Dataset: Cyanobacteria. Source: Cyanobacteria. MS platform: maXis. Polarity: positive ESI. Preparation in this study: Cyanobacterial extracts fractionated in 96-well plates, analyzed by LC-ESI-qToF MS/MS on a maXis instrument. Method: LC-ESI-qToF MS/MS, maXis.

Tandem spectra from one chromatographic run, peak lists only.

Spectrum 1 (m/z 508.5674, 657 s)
mz:506.5614 ab:100 | mz:442.3030 ab:98 | mz:242.2903 ab:89 | mz:445.1851 ab:89 | mz:167.1416 ab:85 | mz:204.1522 ab:82 | mz:419.2130 ab:82 | mz:194.1909 ab:79 | mz:186.8942 ab:77 | mz:375.1928 ab:77 | mz:377.8179 ab:74 | mz:229.1236 ab:73 | mz:381.1937 ab:71 | mz:505.2412 ab:71 | mz:282.2732 ab:69 | mz:371.1631 ab:68 | mz:471.1013 ab:68 | mz:506.1983 ab:68

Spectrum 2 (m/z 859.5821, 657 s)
mz:441.2935 ab:100 | mz:442.3027 ab:23 | mz:226.9522 ab:18 | mz:629.4733 ab:11 | mz:315.1605 ab:9 | mz:631.4781 ab:8 | mz:479.1833 ab:8 | mz:619.4529 ab:7 | mz:737.0383 ab:7 | mz:573.4138 ab:7 | mz:856.4938 ab:7 | mz:857.5165 ab:7 | mz:840.6787 ab:7 | mz:294.9404 ab:6 | mz:320.8736 ab:6 | mz:327.1875 ab:6 | mz:374.9962 ab:6 | mz:376.2456 ab:6

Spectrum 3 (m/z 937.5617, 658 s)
mz:522.4552 ab:100 | mz:659.1816 ab:70 | mz:660.1859 ab:37 | mz:681.1622 ab:35 | mz:311.2091 ab:31 | mz:509.4474 ab:21 | mz:227.8961 ab:19 | mz:508.4493 ab:19 | mz:566.7299 ab:17 | mz:658.3049 ab:17 | mz:523.4617 ab:16 | mz:775.3264 ab:16 | mz:226.8896 ab:16 | mz:470.2108 ab:15 | mz:507.0091 ab:14 | mz:866.2698 ab:14 | mz:247.1487 ab:14 | mz:362.8340 ab:14

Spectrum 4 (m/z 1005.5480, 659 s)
mz:937.3330 ab:100 | mz:938.3345 ab:52 | mz:939.3488 ab:21 | mz:226.8904 ab:11 | mz:659.1804 ab:11 | mz:430.8009 ab:9 | mz:940.3436 ab:9 | mz:960.3305 ab:8 | mz:362.8317 ab:8 | mz:959.3012 ab:8 | mz:268.8929 ab:7 | mz:379.0952 ab:7 | mz:525.6954 ab:7 | mz:528.7054 ab:7 | mz:227.9021 ab:7 | mz:269.8875 ab:7 | mz:498.7653 ab:7 | mz:864.2377 ab:7

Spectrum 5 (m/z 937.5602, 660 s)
mz:659.0095 ab:100 | mz:522.3157 ab:43 | mz:508.3070 ab:34 | mz:680.9854 ab:33 | mz:660.0139 ab:32 | mz:523.3203 ab:24 | mz:226.8295 ab:20 | mz:661.0135 ab:20 | mz:592.1724 ab:19 | mz:775.1165 ab:14 | mz:497.0397 ab:11 | mz:935.3763 ab:11 | mz:313.1042 ab:10 | mz:173.0342 ab:10 | mz:362.7264 ab:10 | mz:566.5936 ab:10 | mz:574.1754 ab:10 | mz:935.0611 ab:10

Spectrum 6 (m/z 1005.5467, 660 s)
mz:937.0851 ab:100 | mz:938.0869 ab:55 | mz:939.0901 ab:25 | mz:659.0130 ab:9 | mz:940.0933 ab:7 | mz:460.8836 ab:7 | mz:226.8277 ab:6 | mz:960.0524 ab:5 | mz:698.9995 ab:5 | mz:441.0425 ab:4 | mz:294.9998 ab:4 | mz:467.1764 ab:4 | mz:623.9257 ab:4 | mz:681.9720 ab:4 | mz:942.1307 ab:4 | mz:1001.9665 ab:4 | mz:420.9089 ab:3 | mz:582.9572 ab:3

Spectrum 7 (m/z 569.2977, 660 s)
mz:362.7317 ab:100 | mz:158.8777 ab:63 | mz:363.7316 ab:62 | mz:566.0339 ab:49 | mz:567.0368 ab:49 | mz:294.7846 ab:42 | mz:567.1389 ab:42 | mz:502.1802 ab:41 | mz:502.0153 ab:40 | mz:184.7920 ab:40 | mz:226.8347 ab:39 | mz:385.1891 ab:39 | mz:566.1198 ab:38 | mz:199.0549 ab:35 | mz:333.3794 ab:34 | mz:397.0645 ab:34 | mz:549.3120 ab:34 | mz:399.9471 ab:32

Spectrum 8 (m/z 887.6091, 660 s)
mz:455.0683 ab:100 | mz:456.0716 ab:41 | mz:885.0675 ab:19 | mz:608.9424 ab:12 | mz:457.0654 ab:10 | mz:886.0755 ab:9 | mz:885.1747 ab:7 | mz:827.1103 ab:7 | mz:884.2495 ab:7 | mz:472.0451 ab:7 | mz:767.9731 ab:7 | mz:209.0871 ab:6 | mz:226.8296 ab:6 | mz:249.0259 ab:6 | mz:441.0649 ab:6 | mz:821.2304 ab:6 | mz:234.9644 ab:6 | mz:859.1588 ab:5

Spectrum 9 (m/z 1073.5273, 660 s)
mz:937.0842 ab:100 | mz:938.0895 ab:74 | mz:939.0993 ab:29 | mz:1028.0067 ab:15 | mz:659.0132 ab:14 | mz:265.8193 ab:12 | mz:942.1392 ab:11 | mz:362.7287 ab:10 | mz:940.0746 ab:9 | mz:148.8475 ab:8 | mz:1026.9968 ab:8 | mz:214.0021 ab:8 | mz:681.9744 ab:8 | mz:918.9858 ab:7 | mz:681.0162 ab:7 | mz:938.5467 ab:7 | mz:940.2982 ab:7 | mz:263.8125 ab:7

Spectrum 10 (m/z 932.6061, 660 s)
mz:659.0087 ab:100 | mz:591.1802 ab:44 | mz:680.9804 ab:41 | mz:335.0791 ab:34 | mz:660.0142 ab:33 | mz:313.1053 ab:32 | mz:775.1163 ab:30 | mz:574.1817 ab:25 | mz:314.1112 ab:22 | mz:929.0852 ab:15 | mz:261.0827 ab:15 | mz:573.1945 ab:15 | mz:364.9051 ab:14 | mz:865.0397 ab:13 | mz:866.0418 ab:12 | mz:776.1392 ab:12 | mz:150.0487 ab:11 | mz:174.0430 ab:11

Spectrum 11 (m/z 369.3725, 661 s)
mz:324.1528 ab:100 | mz:325.1544 ab:26 | mz:184.7882 ab:6 | mz:323.1455 ab:5 | mz:326.1606 ab:5 | mz:322.3736 ab:5 | mz:267.1248 ab:4 | mz:357.8137 ab:4 | mz:322.1394 ab:4 | mz:97.0514 ab:4 | mz:185.0653 ab:4 | mz:222.0314 ab:4 | mz:174.9154 ab:4 | mz:351.0766 ab:4 | mz:280.9829 ab:4 | mz:121.8512 ab:3 | mz:249.1264 ab:3 | mz:236.2316 ab:3

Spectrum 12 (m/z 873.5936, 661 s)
mz:455.0679 ab:100 | mz:441.0605 ab:78 | mz:456.0739 ab:30 | mz:442.0631 ab:28 | mz:592.9555 ab:22 | mz:871.1093 ab:16 | mz:443.0634 ab:14 | mz:454.2540 ab:12 | mz:871.1870 ab:11 | mz:457.0818 ab:10 | mz:226.8293 ab:9 | mz:871.2170 ab:9 | mz:582.9408 ab:9 | mz:646.1268 ab:8 | mz:645.1303 ab:8 | mz:265.8358 ab:8 | mz:839.0435 ab:8 | mz:591.9434 ab:8

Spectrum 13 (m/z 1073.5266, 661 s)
mz:937.0826 ab:100 | mz:938.0886 ab:60 | mz:940.0867 ab:18 | mz:939.0856 ab:16 | mz:659.0085 ab:15 | mz:680.9921 ab:11 | mz:1069.8719 ab:10 | mz:1027.0162 ab:10 | mz:232.8292 ab:9 | mz:437.9546 ab:8 | mz:977.5659 ab:8 | mz:1071.1410 ab:8 | mz:480.8566 ab:8 | mz:123.0529 ab:8 | mz:379.7126 ab:7 | mz:430.6895 ab:7 | mz:226.8319 ab:7 | mz:618.0825 ab:7

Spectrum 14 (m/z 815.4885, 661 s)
mz:813.2219 ab:100 | mz:291.0343 ab:61 | mz:813.1843 ab:55 | mz:226.8291 ab:48 | mz:332.8824 ab:40 | mz:700.5868 ab:36 | mz:650.4398 ab:34 | mz:155.9558 ab:33 | mz:495.1696 ab:32 | mz:158.8813 ab:31 | mz:306.8447 ab:29 | mz:492.1048 ab:28 | mz:452.7038 ab:27 | mz:347.0784 ab:27 | mz:557.1206 ab:27 | mz:741.6030 ab:27 | mz:757.2137 ab:27 | mz:306.7227 ab:26

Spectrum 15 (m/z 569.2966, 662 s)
mz:226.8289 ab:100 | mz:362.7339 ab:55 | mz:158.8812 ab:37 | mz:326.1343 ab:33 | mz:430.6822 ab:32 | mz:567.0416 ab:26 | mz:136.0404 ab:24 | mz:146.0412 ab:21 | mz:566.9891 ab:21 | mz:175.9007 ab:20 | mz:336.7512 ab:20 | mz:566.3075 ab:20 | mz:180.0347 ab:20 | mz:268.0033 ab:19 | mz:566.9459 ab:19 | mz:226.1373 ab:18 | mz:283.1643 ab:18 | mz:314.1733 ab:17

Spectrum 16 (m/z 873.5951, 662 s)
mz:441.0632 ab:100 | mz:455.0724 ab:82 | mz:456.0740 ab:36 | mz:442.0656 ab:32 | mz:871.1083 ab:23 | mz:592.9565 ab:16 | mz:591.9550 ab:7 | mz:443.0719 ab:7 | mz:226.8297 ab:7 | mz:666.4828 ab:6 | mz:457.0797 ab:6 | mz:634.5458 ab:6 | mz:438.2655 ab:5 | mz:870.2040 ab:5 | mz:566.5870 ab:5 | mz:582.9474 ab:5 | mz:615.1600 ab:4 | mz:593.9640 ab:4

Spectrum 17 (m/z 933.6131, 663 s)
mz:659.0135 ab:100 | mz:226.8293 ab:80 | mz:865.0463 ab:74 | mz:591.1967 ab:48 | mz:807.9550 ab:44 | mz:930.1004 ab:44 | mz:931.0947 ab:40 | mz:682.9796 ab:34 | mz:423.1438 ab:34 | mz:205.0493 ab:32 | mz:582.9399 ab:32 | mz:166.9768 ab:31 | mz:473.7529 ab:31 | mz:662.4528 ab:31 | mz:310.1187 ab:30 | mz:326.9115 ab:30 | mz:262.0847 ab:29 | mz:430.6881 ab:29

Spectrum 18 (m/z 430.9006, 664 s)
mz:226.8318 ab:100 | mz:429.0886 ab:25 | mz:148.9427 ab:20 | mz:184.7891 ab:13 | mz:141.0889 ab:11 | mz:428.9718 ab:9 | mz:158.8812 ab:9 | mz:294.7755 ab:8 | mz:429.0242 ab:8 | mz:415.0327 ab:8 | mz:428.1125 ab:7 | mz:127.0790 ab:6 | mz:122.0339 ab:6 | mz:149.9508 ab:5 | mz:289.0247 ab:5 | mz:226.9285 ab:5 | mz:109.0485 ab:5 | mz:148.9667 ab:5

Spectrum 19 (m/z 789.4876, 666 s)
mz:226.8928 ab:100 | mz:533.1337 ab:82 | mz:430.8008 ab:70 | mz:583.7260 ab:60 | mz:498.7742 ab:52 | mz:725.7407 ab:44 | mz:142.1240 ab:40 | mz:367.1790 ab:40 | mz:471.1497 ab:40 | mz:725.7031 ab:40 | mz:719.6975 ab:39 | mz:651.7329 ab:37 | mz:221.0848 ab:36 | mz:349.1435 ab:36 | mz:362.8350 ab:36 | mz:479.1955 ab:36 | mz:704.7213 ab:36 | mz:723.2990 ab:36

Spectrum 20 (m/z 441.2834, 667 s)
mz:438.5008 ab:100 | mz:439.3659 ab:32 | mz:438.2364 ab:23 | mz:439.5164 ab:21 | mz:399.2510 ab:18 | mz:427.2263 ab:17 | mz:353.1993 ab:15 | mz:162.9462 ab:15 | mz:200.1653 ab:14 | mz:197.9758 ab:14 | mz:249.0874 ab:14 | mz:275.1192 ab:13 | mz:372.1346 ab:13 | mz:438.7850 ab:13 | mz:306.9022 ab:12 | mz:189.0179 ab:12 | mz:171.0079 ab:12 | mz:299.1640 ab:12

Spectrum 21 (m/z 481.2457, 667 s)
mz:441.2972 ab:100 | mz:479.2180 ab:20 | mz:150.0269 ab:18 | mz:479.2481 ab:18 | mz:121.0481 ab:16 | mz:150.1268 ab:16 | mz:212.2375 ab:16 | mz:441.1201 ab:15 | mz:442.3015 ab:14 | mz:251.0947 ab:13 | mz:479.4356 ab:13 | mz:173.0381 ab:12 | mz:439.2728 ab:12 | mz:149.0319 ab:12 | mz:238.1326 ab:12 | mz:296.0030 ab:12 | mz:242.2923 ab:12 | mz:279.0989 ab:12

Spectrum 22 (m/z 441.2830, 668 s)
mz:438.5021 ab:100 | mz:439.5051 ab:72 | mz:315.1565 ab:29 | mz:439.3650 ab:29 | mz:371.1623 ab:28 | mz:439.4597 ab:24 | mz:439.2450 ab:24 | mz:373.1440 ab:20 | mz:199.0912 ab:19 | mz:298.1767 ab:19 | mz:438.8010 ab:18 | mz:439.3330 ab:17 | mz:104.9956 ab:17 | mz:128.1156 ab:16 | mz:230.1200 ab:16 | mz:275.1010 ab:16 | mz:438.2374 ab:16 | mz:294.9424 ab:15

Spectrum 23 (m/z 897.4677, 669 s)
mz:623.2877 ab:100 | mz:622.2737 ab:35 | mz:655.2641 ab:27 | mz:583.2497 ab:24 | mz:226.9520 ab:21 | mz:480.5473 ab:21 | mz:539.2632 ab:15 | mz:894.4329 ab:14 | mz:561.2397 ab:14 | mz:625.2461 ab:14 | mz:624.2956 ab:14 | mz:744.3631 ab:14 | mz:795.3898 ab:13 | mz:895.6483 ab:13 | mz:560.2462 ab:12 | mz:605.2731 ab:12 | mz:853.4258 ab:11 | mz:562.2493 ab:11

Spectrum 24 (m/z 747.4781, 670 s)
mz:469.2751 ab:100 | mz:519.2914 ab:39 | mz:470.2802 ab:25 | mz:285.2408 ab:24 | mz:226.9512 ab:18 | mz:744.8276 ab:13 | mz:497.3208 ab:12 | mz:520.2957 ab:11 | mz:185.0481 ab:11 | mz:335.2620 ab:11 | mz:681.3760 ab:10 | mz:683.4423 ab:10 | mz:744.5333 ab:9 | mz:447.2990 ab:9 | mz:709.3831 ab:8 | mz:684.4670 ab:8 | mz:241.0716 ab:7 | mz:586.4579 ab:7

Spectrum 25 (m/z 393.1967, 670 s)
mz:226.9532 ab:100 | mz:262.9143 ab:61 | mz:336.3402 ab:50 | mz:158.9661 ab:49 | mz:257.0662 ab:49 | mz:277.9931 ab:49 | mz:287.9190 ab:48 | mz:297.2193 ab:48 | mz:356.1631 ab:45 | mz:391.2083 ab:45 | mz:391.6861 ab:45 | mz:167.0864 ab:43 | mz:391.2570 ab:41 | mz:390.2633 ab:39

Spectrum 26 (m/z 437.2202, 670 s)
mz:371.1590 ab:100 | mz:150.0366 ab:87 | mz:434.2851 ab:83 | mz:298.9850 ab:81 | mz:158.9657 ab:68 | mz:187.0617 ab:65 | mz:396.3105 ab:64 | mz:435.3547 ab:64 | mz:149.0197 ab:62 | mz:183.1746 ab:62 | mz:434.4738 ab:62 | mz:372.1690 ab:59 | mz:435.2040 ab:59 | mz:435.2826 ab:59 | mz:90.9746 ab:58 | mz:369.1545 ab:58 | mz:393.0813 ab:58 | mz:435.2417 ab:58

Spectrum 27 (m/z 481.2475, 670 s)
mz:441.3017 ab:100 | mz:98.9827 ab:19 | mz:169.0854 ab:18 | mz:150.0293 ab:18 | mz:445.8102 ab:17 | mz:129.9849 ab:17 | mz:479.4224 ab:16 | mz:422.9929 ab:16 | mz:242.2922 ab:15 | mz:478.3348 ab:15 | mz:213.0702 ab:15 | mz:413.2612 ab:15 | mz:153.0909 ab:15 | mz:279.0889 ab:15 | mz:478.4297 ab:15 | mz:151.0766 ab:14 | mz:293.1687 ab:14 | mz:359.1341 ab:14

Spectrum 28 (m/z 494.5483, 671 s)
mz:455.3111 ab:100 | mz:226.9515 ab:70 | mz:492.2939 ab:56 | mz:491.2950 ab:54 | mz:158.9643 ab:48 | mz:456.3126 ab:41 | mz:141.1670 ab:35 | mz:448.3469 ab:32 | mz:242.2860 ab:32 | mz:294.9402 ab:32 | mz:362.9325 ab:29 | mz:492.4655 ab:29 | mz:472.7891 ab:28 | mz:437.2360 ab:28 | mz:455.4947 ab:26 | mz:391.8161 ab:25 | mz:397.3410 ab:25 | mz:270.3148 ab:25

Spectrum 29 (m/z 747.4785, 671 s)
mz:469.2758 ab:100 | mz:519.2915 ab:88 | mz:470.2748 ab:38 | mz:471.2787 ab:17 | mz:520.2967 ab:17 | mz:203.0529 ab:16 | mz:744.8264 ab:16 | mz:285.2463 ab:15 | mz:226.9535 ab:14 | mz:336.2656 ab:13 | mz:585.4394 ab:12 | mz:681.3938 ab:12 | mz:744.5755 ab:12 | mz:745.8361 ab:12 | mz:683.4351 ab:11 | mz:95.0822 ab:10 | mz:177.1190 ab:10 | mz:430.9113 ab:10

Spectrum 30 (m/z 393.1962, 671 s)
mz:226.9469 ab:100 | mz:281.9642 ab:82 | mz:303.1235 ab:78 | mz:390.2536 ab:78 | mz:269.0562 ab:76 | mz:316.7089 ab:76 | mz:112.0457 ab:75 | mz:324.2274 ab:75 | mz:391.2880 ab:75 | mz:191.0636 ab:71 | mz:304.0040 ab:71 | mz:259.1306 ab:65 | mz:304.0387 ab:64 | mz:391.1985 ab:64 | mz:391.2407 ab:64
